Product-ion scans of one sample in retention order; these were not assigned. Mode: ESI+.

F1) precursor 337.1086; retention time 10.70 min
- 267.158: 3.6
- 335.133: 2.1
- 335.185: 14.1
- 335.227: 3.0
- 337.108: 100.0

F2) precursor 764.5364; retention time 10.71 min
- 186.127: 0.6
- 409.273: 0.6
- 438.290: 1.1
- 438.792: 0.6
- 467.315: 0.8
- 496.336: 1.0
- 525.359: 0.7
- 554.372: 0.6
- 699.502: 1.7
- 744.854: 5.2
- 745.187: 5.3
- 745.522: 2.6
- 745.853: 2.0
- 750.256: 0.6
- 761.030: 1.3
- 761.277: 1.8
- 761.528: 2.7
- 761.773: 1.3
- 762.030: 0.9
- 762.529: 0.9
- 762.919: 1.0
- 764.537: 100.0

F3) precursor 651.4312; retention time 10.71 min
- 337.109: 72.9
- 338.112: 16.1
- 608.421: 3.9
- 628.769: 89.3
- 629.104: 100.0
- 629.438: 59.7
- 629.770: 21.9
- 630.106: 9.1
- 648.115: 3.1
- 648.450: 3.5
- 649.455: 3.4

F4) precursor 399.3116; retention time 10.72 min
- 129.990: 3.4
- 396.464: 20.6
- 397.294: 2.6
- 397.464: 8.4
- 399.314: 100.0

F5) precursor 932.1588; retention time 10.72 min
- 621.427: 0.6
- 737.511: 0.6
- 795.555: 0.6
- 929.671: 0.6
- 930.641: 2.0
- 932.158: 100.0

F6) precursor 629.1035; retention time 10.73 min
- 317.176: 0.9
- 629.104: 100.0

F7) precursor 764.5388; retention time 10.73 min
- 380.251: 0.7
- 409.272: 0.8
- 438.296: 0.7
- 438.801: 0.6
- 447.298: 0.6
- 467.316: 0.9
- 496.336: 0.9
- 525.354: 0.9
- 583.402: 0.6
- 699.504: 1.3
- 744.854: 2.8
- 745.192: 3.4
- 745.520: 1.7
- 745.859: 0.9
- 746.192: 0.6
- 761.030: 0.9
- 761.275: 1.6
- 761.533: 2.2
- 761.783: 0.9
- 762.023: 0.8
- 762.921: 1.2
- 764.538: 100.0

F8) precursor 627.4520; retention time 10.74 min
- 313.203: 23.2
- 317.176: 96.4
- 331.210: 31.0
- 380.250: 32.6
- 389.253: 49.0
- 409.272: 42.8
- 438.293: 43.4
- 438.797: 35.2
- 447.297: 66.4
- 467.315: 44.3
- 467.815: 22.7
- 496.336: 30.7
- 505.341: 51.0
- 563.382: 48.0
- 621.426: 67.1
- 624.045: 23.4
- 625.510: 100.0
- 627.458: 32.7

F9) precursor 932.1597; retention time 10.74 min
- 186.127: 0.9
- 447.302: 0.7
- 563.384: 0.8
- 621.421: 0.6
- 679.468: 0.7
- 737.511: 0.8
- 929.652: 0.6
- 930.653: 1.8
- 932.159: 100.0

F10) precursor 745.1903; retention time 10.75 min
- 226.956: 1.1
- 265.967: 1.2
- 351.231: 1.1
- 409.271: 1.4
- 438.298: 1.6
- 438.797: 1.0
- 447.298: 1.2
- 621.422: 1.1
- 629.093: 1.5
- 699.501: 1.8
- 728.260: 1.0
- 728.992: 2.0
- 741.513: 2.1
- 741.580: 1.2
- 742.018: 2.1
- 742.505: 2.1
- 742.578: 1.6
- 742.624: 1.1
- 742.754: 1.0
- 742.909: 2.0
- 743.555: 4.5
- 745.190: 100.0

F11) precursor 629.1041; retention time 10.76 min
- 628.099: 1.3
- 628.432: 1.2
- 628.769: 90.3
- 629.104: 100.0
- 629.438: 63.9

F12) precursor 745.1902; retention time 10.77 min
- 158.967: 0.9
- 226.954: 1.2
- 265.965: 2.1
- 380.253: 0.9
- 389.256: 1.5
- 429.284: 0.8
- 467.318: 1.2
- 496.337: 0.9
- 525.362: 0.8
- 554.375: 1.1
- 629.110: 1.1
- 629.441: 1.1
- 728.256: 1.2
- 741.513: 3.7
- 742.025: 1.1
- 742.299: 1.8
- 742.526: 2.4
- 742.692: 1.1
- 742.896: 0.9
- 743.549: 5.7
- 743.659: 1.4
- 745.191: 100.0

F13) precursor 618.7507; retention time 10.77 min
- 117.092: 50.0
- 175.135: 39.8
- 313.203: 45.5
- 351.230: 40.7
- 371.244: 27.9
- 380.253: 89.0
- 389.258: 74.3
- 409.275: 100.0
- 409.776: 43.7
- 438.297: 99.3
- 438.795: 34.4
- 447.299: 92.8
- 467.314: 95.4
- 467.818: 27.5
- 477.994: 25.1
- 496.338: 52.5
- 505.342: 40.0
- 525.354: 31.5
- 540.013: 56.1
- 558.021: 36.5
- 603.418: 31.8
- 618.755: 95.7

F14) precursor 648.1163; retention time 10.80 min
- 337.109: 74.0
- 338.113: 9.4
- 628.769: 100.0
- 629.104: 85.3
- 629.438: 51.3
- 629.774: 21.3
- 630.105: 5.1
- 645.494: 4.6
- 648.116: 51.5

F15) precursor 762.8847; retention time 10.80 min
- 226.955: 23.2
- 389.254: 31.3
- 409.273: 30.9
- 438.295: 51.0
- 447.296: 25.2
- 467.311: 34.7
- 496.339: 46.3
- 496.845: 21.5
- 525.358: 22.9
- 554.379: 31.4
- 744.855: 38.2
- 745.189: 69.2
- 745.518: 33.2
- 759.539: 35.0
- 759.586: 36.3
- 760.118: 24.2
- 760.547: 28.8
- 761.029: 64.2
- 761.201: 29.2
- 761.277: 100.0

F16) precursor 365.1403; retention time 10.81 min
- 90.978: 23.9
- 105.035: 1.6
- 158.966: 12.5
- 226.954: 5.5
- 243.105: 5.7
- 363.218: 3.5
- 365.140: 100.0

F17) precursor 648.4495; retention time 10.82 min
- 337.109: 79.4
- 338.111: 10.2
- 628.770: 73.4
- 629.103: 67.9
- 629.437: 38.8
- 629.774: 14.9
- 630.106: 5.1
- 645.488: 3.3
- 648.451: 100.0

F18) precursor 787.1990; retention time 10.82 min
- 764.201: 83.4
- 764.538: 100.0
- 764.873: 66.1
- 765.208: 35.6
- 765.542: 16.1
- 765.875: 3.9
- 766.213: 3.9
- 783.540: 4.6
- 783.885: 3.5
- 784.871: 5.2
- 785.201: 4.8
- 785.560: 8.9

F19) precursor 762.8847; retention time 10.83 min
- 175.137: 32.6
- 389.256: 37.2
- 409.272: 44.2
- 438.296: 66.7
- 447.298: 56.2
- 467.317: 37.3
- 467.821: 36.4
- 496.338: 64.2
- 496.837: 40.2
- 505.336: 35.7
- 525.358: 53.1
- 554.380: 44.3
- 583.400: 45.1
- 679.474: 39.1
- 737.514: 58.3
- 744.851: 41.0
- 745.199: 43.1
- 745.511: 35.4
- 759.576: 67.7
- 760.606: 38.5
- 761.023: 70.5
- 761.274: 100.0

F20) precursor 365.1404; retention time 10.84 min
- 90.978: 22.8
- 105.034: 2.7
- 158.966: 20.3
- 226.956: 4.9
- 243.104: 7.1
- 363.178: 2.1
- 365.140: 100.0

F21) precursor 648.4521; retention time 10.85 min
- 337.109: 37.1
- 338.113: 6.3
- 628.769: 22.9
- 629.103: 21.9
- 629.437: 11.3
- 629.772: 5.1
- 645.510: 2.6
- 648.451: 100.0

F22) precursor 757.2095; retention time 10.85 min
- 313.202: 32.7
- 351.230: 48.8
- 380.251: 46.1
- 389.256: 43.8
- 409.274: 85.7
- 409.775: 44.2
- 438.294: 71.9
- 438.796: 44.5
- 447.297: 44.2
- 467.314: 96.6
- 467.815: 47.2
- 496.335: 100.0
- 496.836: 38.9
- 525.359: 55.4
- 525.861: 32.6
- 554.379: 47.9
- 583.400: 36.2
- 612.425: 44.9
- 754.105: 43.6
- 754.313: 53.5
- 754.516: 80.2
- 755.518: 74.1

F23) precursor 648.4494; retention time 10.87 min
- 337.109: 23.6
- 338.113: 3.5
- 628.768: 9.9
- 629.102: 9.0
- 629.438: 5.1
- 629.768: 2.0
- 645.513: 1.1
- 648.451: 100.0

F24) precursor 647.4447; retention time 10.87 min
- 317.178: 5.9
- 318.180: 7.3
- 337.108: 100.0
- 338.111: 9.7
- 409.275: 4.0
- 438.293: 4.6
- 447.298: 6.0
- 467.316: 4.6
- 621.422: 4.7
- 628.769: 47.7
- 629.104: 50.6
- 629.438: 22.3
- 629.770: 7.2
- 644.504: 6.2
- 645.511: 11.1
- 647.444: 86.4

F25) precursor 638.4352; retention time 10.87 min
- 117.093: 5.5
- 158.968: 8.8
- 226.954: 20.9
- 317.177: 10.1
- 351.232: 3.9
- 380.256: 6.1
- 389.254: 8.4
- 409.270: 6.7
- 438.296: 9.5
- 438.795: 5.3
- 447.297: 5.2
- 467.314: 10.0
- 467.815: 7.3
- 496.336: 5.3
- 505.338: 4.2
- 622.765: 7.2
- 623.102: 5.7
- 635.474: 5.3
- 635.519: 7.7
- 636.496: 3.8
- 636.571: 6.6
- 638.435: 100.0

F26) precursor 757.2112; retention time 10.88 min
- 117.092: 24.6
- 351.230: 33.3
- 380.250: 40.0
- 389.253: 39.3
- 409.271: 74.0
- 409.775: 29.4
- 438.294: 100.0
- 438.798: 27.3
- 447.294: 47.5
- 467.314: 74.4
- 467.817: 37.9
- 496.334: 87.7
- 496.838: 38.4
- 525.358: 65.6
- 554.378: 40.2
- 554.880: 30.4
- 583.402: 37.9
- 583.905: 24.9
- 754.107: 34.6
- 754.308: 36.4
- 754.512: 48.7
- 755.523: 74.5

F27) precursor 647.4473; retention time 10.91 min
- 117.094: 4.4
- 317.176: 6.6
- 337.108: 71.1
- 338.114: 6.5
- 380.253: 4.2
- 389.254: 5.7
- 409.272: 6.6
- 438.291: 6.8
- 438.795: 4.0
- 447.294: 5.4
- 467.311: 5.5
- 496.336: 5.5
- 525.356: 5.0
- 563.384: 7.9
- 621.425: 5.3
- 628.771: 14.0
- 629.100: 15.8
- 629.436: 8.5
- 644.501: 4.7
- 645.497: 6.6
- 647.444: 100.0

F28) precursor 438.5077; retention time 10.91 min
- 85.102: 1.7
- 129.990: 3.0
- 436.399: 3.2
- 436.456: 2.6
- 438.509: 100.0

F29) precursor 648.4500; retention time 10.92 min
- 337.108: 4.9
- 338.112: 0.9
- 447.299: 0.5
- 628.768: 0.8
- 629.102: 0.7
- 648.450: 100.0

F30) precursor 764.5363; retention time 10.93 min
- 438.294: 0.6
- 467.313: 0.8
- 525.360: 0.7
- 761.272: 0.6
- 761.534: 0.6
- 762.912: 0.5
- 764.536: 100.0

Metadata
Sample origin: Homo sapiens
Acquired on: impact
Sample: method: C18 reverse phase, positive ESI, Bruker Maxis Impact; clinical group: healthy; material: feces; extract: methanol-water (1:1)
Dataset: SEED Grants - - Fecal
Repository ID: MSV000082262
